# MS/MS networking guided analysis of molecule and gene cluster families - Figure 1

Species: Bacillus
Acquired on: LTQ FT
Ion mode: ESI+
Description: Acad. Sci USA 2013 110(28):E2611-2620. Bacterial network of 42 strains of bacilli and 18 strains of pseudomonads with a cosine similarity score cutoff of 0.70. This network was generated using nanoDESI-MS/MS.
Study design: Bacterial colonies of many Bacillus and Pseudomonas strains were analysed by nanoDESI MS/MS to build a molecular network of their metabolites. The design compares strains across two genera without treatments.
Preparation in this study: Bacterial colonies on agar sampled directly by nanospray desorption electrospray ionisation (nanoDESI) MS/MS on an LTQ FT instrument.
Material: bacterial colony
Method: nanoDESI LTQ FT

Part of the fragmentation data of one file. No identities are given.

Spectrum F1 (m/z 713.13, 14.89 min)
above 50% of base peak: [527.282	543.284	695.272]
15-50%: [208.143	369.990	445.188	565.313	566.245	694.320	696.242]

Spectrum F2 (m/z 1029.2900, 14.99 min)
above 50% of base peak: [867.308	969.350]
15-50%: [705.095	849.296	868.328	970.260	1010.511	1011.449]
below 15%: [687.412	751.574]

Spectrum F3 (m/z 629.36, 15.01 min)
above 50% of base peak: [287.204	362.217	421.483	481.055	482.159	545.143	582.410	610.214	611.214	612.239]

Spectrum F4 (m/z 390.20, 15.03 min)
above 50% of base peak: [345.237	371.223]
15-50%: [156.176	271.302	272.231	273.260	299.135	330.200	372.234	373.189]

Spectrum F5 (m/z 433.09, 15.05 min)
above 50% of base peak: [207.100	365.162	387.106]
15-50%: [245.991	313.061	327.237	414.176	415.142	416.110]
below 15%: [286.215]

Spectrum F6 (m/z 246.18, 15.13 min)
above 50% of base peak: [229.211]
15-50%: [129.152]
below 15%: [112.141	158.202	171.206	175.207	189.240	199.201	228.228	230.257]

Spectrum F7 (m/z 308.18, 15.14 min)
above 50% of base peak: [140.094]
15-50%: [156.043	264.204	289.172	290.244	291.150]
below 15%: [175.089	247.212	263.147	272.155]

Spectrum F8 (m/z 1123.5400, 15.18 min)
above 50% of base peak: [1095.617	1105.573	1106.575]
15-50%: [1012.452	1078.613	1079.634	1093.597	1094.712	1096.626	1107.558]

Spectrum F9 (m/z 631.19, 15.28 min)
above 50% of base peak: [289.179	584.980	612.317	613.264]
15-50%: [484.113	494.167	513.299	514.212	583.957	614.302]

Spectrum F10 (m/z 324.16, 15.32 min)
above 50% of base peak: [156.163	305.184	306.188]
15-50%: [227.208	235.082	256.190	278.169	279.233	281.259	307.275]

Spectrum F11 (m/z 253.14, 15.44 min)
above 50% of base peak: [194.200	195.230	235.159]
15-50%: [207.197	234.073	236.214	237.267]
below 15%: [208.263	209.130	224.140]

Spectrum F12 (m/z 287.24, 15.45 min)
above 50% of base peak: [171.197	269.255]
15-50%: [241.029]
below 15%: [199.121	227.209	240.040	242.254	268.134	270.227	271.223]
